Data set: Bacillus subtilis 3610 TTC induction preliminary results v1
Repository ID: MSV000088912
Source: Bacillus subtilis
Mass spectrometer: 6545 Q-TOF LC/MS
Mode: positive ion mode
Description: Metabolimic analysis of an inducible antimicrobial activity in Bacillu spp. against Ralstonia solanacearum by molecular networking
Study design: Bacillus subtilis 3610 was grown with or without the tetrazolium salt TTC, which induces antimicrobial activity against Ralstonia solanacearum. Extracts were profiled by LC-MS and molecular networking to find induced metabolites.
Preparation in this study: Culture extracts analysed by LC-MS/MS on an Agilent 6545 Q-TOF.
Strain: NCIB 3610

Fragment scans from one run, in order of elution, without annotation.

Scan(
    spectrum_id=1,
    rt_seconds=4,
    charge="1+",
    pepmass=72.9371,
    peaks=[(55.936, 81), (72.937, 100)]
)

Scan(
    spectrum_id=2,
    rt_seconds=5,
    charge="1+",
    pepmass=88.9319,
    peaks=[(61.046, 81), (61.051, 51), (71.929, 37), (72.938, 78), (77.051, 50), (78.997, 100), (79.007, 33)]
)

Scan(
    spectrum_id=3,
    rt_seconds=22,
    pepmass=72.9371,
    peaks=[(56.934, 100), (56.939, 56), (66.522, 59), (72.937, 96)]
)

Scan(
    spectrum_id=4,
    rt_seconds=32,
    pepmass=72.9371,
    peaks=[(71.941, 69), (72.938, 100)]
)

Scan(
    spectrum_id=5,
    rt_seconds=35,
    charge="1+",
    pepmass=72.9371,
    peaks=[(52.664, 32), (72.937, 100)]
)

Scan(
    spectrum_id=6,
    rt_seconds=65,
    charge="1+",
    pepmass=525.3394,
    peaks=[(52.052, 18), (99.119, 5), (119.953, 5), (138.148, 7), (195.091, 16), (195.113, 38), (195.143, 5), (195.154, 4), (206.921, 8), (206.932, 5), (254.828, 6), (277.769, 10), (277.780, 4), (341.221, 94), (341.243, 27), (341.265, 13), (341.277, 5), (341.292, 5), (341.311, 5), (341.823, 6), (345.807, 4), (346.923, 11), (346.944, 5), (387.980, 4), (423.201, 14), (454.302, 77), (454.337, 13), (454.358, 6), (460.773, 4), (525.337, 100)]
)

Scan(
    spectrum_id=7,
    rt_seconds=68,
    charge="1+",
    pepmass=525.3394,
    peaks=[(55.067, 9), (55.079, 8), (83.060, 15), (83.069, 6), (86.977, 23), (91.004, 7), (110.071, 14), (119.088, 26), (119.103, 7), (151.031, 7), (178.958, 8), (184.100, 11), (184.117, 4), (184.127, 5), (244.168, 8), (284.784, 4), (341.218, 100), (341.241, 14), (341.252, 12), (341.267, 6), (342.289, 8), (361.286, 9), (361.322, 4), (384.463, 6), (435.675, 7), (439.266, 8), (473.423, 7), (507.545, 4), (508.543, 4), (525.339, 86)]
)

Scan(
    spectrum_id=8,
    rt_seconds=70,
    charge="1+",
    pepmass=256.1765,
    peaks=[(60.055, 73), (60.069, 11), (66.917, 10), (75.878, 15), (87.913, 15), (96.029, 13), (127.114, 16), (136.049, 23), (149.001, 20), (158.853, 23), (158.868, 13), (169.131, 30), (169.152, 9), (197.128, 100), (197.143, 13), (197.154, 11), (197.204, 22), (215.806, 10), (239.152, 51), (251.032, 10), (251.150, 70), (251.172, 18), (251.184, 13), (256.175, 46)]
)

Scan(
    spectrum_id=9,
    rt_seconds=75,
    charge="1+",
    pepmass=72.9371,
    peaks=[(55.054, 100), (55.075, 7), (65.668, 19), (65.674, 23), (65.680, 11), (70.291, 18), (70.297, 19), (70.308, 7)]
)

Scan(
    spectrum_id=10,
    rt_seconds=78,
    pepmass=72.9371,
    peaks=[(56.365, 100), (62.891, 50)]
)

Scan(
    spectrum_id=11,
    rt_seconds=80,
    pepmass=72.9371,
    peaks=[(63.918, 100), (70.065, 99)]
)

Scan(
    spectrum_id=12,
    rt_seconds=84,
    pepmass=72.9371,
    peaks=[(52.207, 30), (52.212, 7), (54.450, 8), (57.327, 100), (64.832, 63), (64.838, 60), (64.846, 17), (71.215, 33), (71.224, 14), (71.248, 17), (71.255, 7)]
)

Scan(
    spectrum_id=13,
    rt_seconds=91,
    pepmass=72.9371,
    peaks=[(51.700, 76), (51.977, 56), (55.606, 97), (61.142, 100), (61.150, 34), (64.038, 78)]
)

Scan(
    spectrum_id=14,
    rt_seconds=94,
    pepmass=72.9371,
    peaks=[(57.440, 89), (59.517, 97), (67.178, 62), (72.937, 100)]
)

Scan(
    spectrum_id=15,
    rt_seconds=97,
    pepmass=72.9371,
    peaks=[(68.060, 100)]
)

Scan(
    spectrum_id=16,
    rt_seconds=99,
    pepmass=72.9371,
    peaks=[(52.885, 27), (52.894, 17), (65.945, 100), (65.959, 15)]
)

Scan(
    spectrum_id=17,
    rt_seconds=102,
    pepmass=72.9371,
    peaks=[(52.106, 66), (55.509, 56), (58.495, 100), (58.502, 35)]
)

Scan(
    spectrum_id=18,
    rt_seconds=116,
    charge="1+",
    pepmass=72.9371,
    peaks=[(50.579, 34), (53.334, 64), (53.339, 27), (57.876, 100), (57.883, 56), (57.890, 30), (57.907, 16)]
)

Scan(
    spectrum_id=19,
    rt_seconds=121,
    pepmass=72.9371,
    peaks=[(55.583, 100)]
)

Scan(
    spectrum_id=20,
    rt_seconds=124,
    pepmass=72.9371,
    peaks=[(55.908, 36), (62.990, 100), (62.995, 51), (63.609, 50), (65.193, 34), (68.501, 38), (70.148, 56)]
)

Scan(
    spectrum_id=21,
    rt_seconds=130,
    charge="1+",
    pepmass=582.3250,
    peaks=[(53.033, 2), (91.116, 3), (91.122, 4), (123.122, 5), (129.872, 4), (215.139, 22), (215.148, 14), (215.161, 2), (246.826, 3), (305.121, 2), (305.148, 2), (353.916, 2), (353.932, 3), (353.943, 3), (368.193, 10), (377.263, 6), (397.662, 6), (397.689, 10), (462.969, 2), (497.975, 5), (498.001, 3), (498.024, 5), (498.533, 3), (499.899, 3), (579.275, 4), (579.350, 2), (582.325, 100)]
)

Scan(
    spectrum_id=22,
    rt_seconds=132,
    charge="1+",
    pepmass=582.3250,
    peaks=[(70.943, 19), (97.008, 12), (99.948, 12), (107.047, 14), (121.050, 28), (122.053, 24), (129.103, 20), (135.043, 16), (190.872, 12), (194.114, 19), (195.113, 90), (195.125, 12), (227.832, 23), (245.111, 34), (267.231, 13), (271.077, 13), (273.158, 12), (334.659, 15), (336.155, 15), (338.341, 43), (344.187, 17), (359.182, 14), (373.196, 16), (430.377, 14), (431.327, 15), (489.271, 12), (495.254, 14), (550.743, 13), (553.726, 18), (582.325, 100)]
)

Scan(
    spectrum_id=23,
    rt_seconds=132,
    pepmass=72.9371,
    peaks=[(55.054, 100), (55.061, 47), (55.067, 21), (55.227, 81), (55.236, 54), (55.246, 24), (63.475, 46), (63.481, 14)]
)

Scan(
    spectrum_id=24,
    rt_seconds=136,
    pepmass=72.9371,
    peaks=[(51.939, 100), (51.965, 4), (51.970, 5), (70.384, 23)]
)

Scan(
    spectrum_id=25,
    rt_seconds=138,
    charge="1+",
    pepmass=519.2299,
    peaks=[(86.096, 74), (86.117, 9), (97.059, 16), (97.067, 14), (148.061, 13), (176.806, 23), (184.905, 26), (184.917, 13), (204.862, 13), (204.872, 9), (223.036, 21), (223.055, 8), (259.091, 61), (259.103, 16), (259.116, 17), (259.128, 9), (264.240, 25), (264.256, 11), (264.270, 9), (277.095, 100), (277.109, 42), (277.136, 12), (277.146, 10), (277.171, 10), (291.822, 7), (291.835, 11), (354.171, 23), (354.187, 11), (372.178, 28), (373.390, 9), (436.712, 25), (465.239, 11), (470.136, 11), (470.172, 11), (501.251, 11), (501.274, 9)]
)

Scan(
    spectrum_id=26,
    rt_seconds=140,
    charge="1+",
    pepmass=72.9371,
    peaks=[(50.644, 45), (58.060, 100), (63.053, 80), (72.937, 57)]
)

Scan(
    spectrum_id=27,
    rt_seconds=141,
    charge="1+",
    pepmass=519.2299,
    peaks=[(85.016, 22), (85.025, 16), (148.059, 75), (148.092, 9), (160.806, 7), (162.059, 16), (162.180, 9), (162.188, 6), (178.064, 36), (178.085, 8), (178.109, 6), (241.771, 6), (255.796, 11), (277.104, 100), (277.117, 46), (277.137, 12), (277.148, 11), (328.899, 13), (357.213, 29), (357.239, 10), (402.265, 13), (404.415, 7), (425.053, 15), (454.501, 11), (465.196, 35), (465.238, 17), (465.270, 6), (483.245, 31)]
)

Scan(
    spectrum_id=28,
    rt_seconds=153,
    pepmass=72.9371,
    peaks=[(53.228, 100)]
)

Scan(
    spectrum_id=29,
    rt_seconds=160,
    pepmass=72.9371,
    peaks=[(72.937, 100)]
)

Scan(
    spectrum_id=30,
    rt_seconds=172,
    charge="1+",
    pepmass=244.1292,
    peaks=[(70.066, 100), (96.052, 21), (119.075, 22), (127.940, 18), (129.102, 31), (146.060, 18), (178.145, 27), (190.121, 25), (226.154, 20), (236.127, 22)]
)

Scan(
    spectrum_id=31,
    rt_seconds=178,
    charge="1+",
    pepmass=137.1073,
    peaks=[(68.049, 100), (68.058, 36), (68.075, 11), (68.089, 8), (107.049, 73), (107.072, 8), (108.052, 47), (108.071, 7), (137.107, 63)]
)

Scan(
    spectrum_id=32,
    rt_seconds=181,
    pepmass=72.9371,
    peaks=[(50.560, 63), (57.057, 100)]
)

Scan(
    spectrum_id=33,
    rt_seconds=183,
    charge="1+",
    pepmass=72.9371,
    peaks=[(52.622, 28), (52.628, 15), (57.450, 5), (70.065, 100), (70.075, 39), (70.086, 13), (70.098, 6), (70.107, 5), (70.191, 7)]
)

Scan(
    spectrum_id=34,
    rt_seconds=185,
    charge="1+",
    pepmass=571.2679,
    peaks=[(89.941, 12), (92.900, 13), (99.959, 13), (106.942, 14), (107.047, 12), (127.051, 13), (133.952, 11), (140.080, 9), (143.834, 11), (185.154, 9), (199.144, 10), (212.112, 12), (215.136, 9), (220.146, 10), (257.246, 9), (261.123, 14), (261.140, 10), (305.132, 9), (359.163, 12), (370.691, 12), (391.207, 13), (393.220, 18), (426.233, 11), (451.241, 14), (473.399, 11), (474.403, 10), (507.247, 9), (525.339, 12), (525.772, 11), (551.260, 11), (566.426, 9), (571.264, 100)]
)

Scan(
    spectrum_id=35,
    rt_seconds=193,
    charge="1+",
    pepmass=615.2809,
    peaks=[(103.055, 19), (117.069, 23), (119.091, 20), (141.102, 15), (174.184, 22), (183.089, 20), (191.180, 15), (223.209, 14), (247.112, 34), (285.178, 23), (302.193, 15), (313.699, 23), (430.236, 23), (438.229, 23), (452.153, 18), (459.254, 23), (469.207, 14), (473.403, 16), (475.162, 14), (500.266, 15), (502.194, 19), (515.238, 23), (521.331, 15), (536.784, 17), (540.247, 16), (567.206, 23), (594.302, 14), (594.596, 19), (598.651, 15), (615.283, 100)]
)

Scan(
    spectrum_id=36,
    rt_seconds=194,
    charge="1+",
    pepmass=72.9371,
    peaks=[(56.052, 100)]
)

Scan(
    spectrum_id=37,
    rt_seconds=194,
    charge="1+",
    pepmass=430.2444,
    peaks=[(155.917, 43), (188.782, 5), (209.127, 100), (209.160, 10), (209.190, 5), (233.148, 4), (244.162, 94), (244.192, 14), (244.208, 6), (244.230, 5), (260.146, 69), (260.161, 15), (260.177, 13), (262.725, 6), (272.009, 10), (301.728, 13), (302.155, 33), (302.173, 7), (305.297, 7), (315.131, 33), (315.155, 8)]
)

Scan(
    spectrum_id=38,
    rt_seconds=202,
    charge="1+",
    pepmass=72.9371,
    peaks=[(59.016, 100), (65.848, 32)]
)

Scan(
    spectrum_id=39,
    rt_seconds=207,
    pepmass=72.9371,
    peaks=[(63.459, 62), (64.091, 82), (64.619, 100), (64.624, 92)]
)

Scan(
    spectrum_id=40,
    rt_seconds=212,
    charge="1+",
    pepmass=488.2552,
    peaks=[(50.998, 10), (70.064, 35), (70.075, 10), (70.081, 7), (71.058, 23), (84.082, 93), (84.101, 19), (129.099, 100), (129.119, 16), (129.128, 13), (135.973, 9), (155.081, 45), (155.090, 19), (155.103, 7), (160.059, 12), (230.112, 84), (230.126, 20), (230.140, 20), (252.777, 16), (258.826, 10), (260.147, 12), (270.983, 20), (271.001, 8), (305.986, 13), (374.190, 8), (392.231, 20), (392.243, 15), (402.272, 30), (402.297, 14), (411.125, 8), (471.117, 22), (488.251, 64)]
)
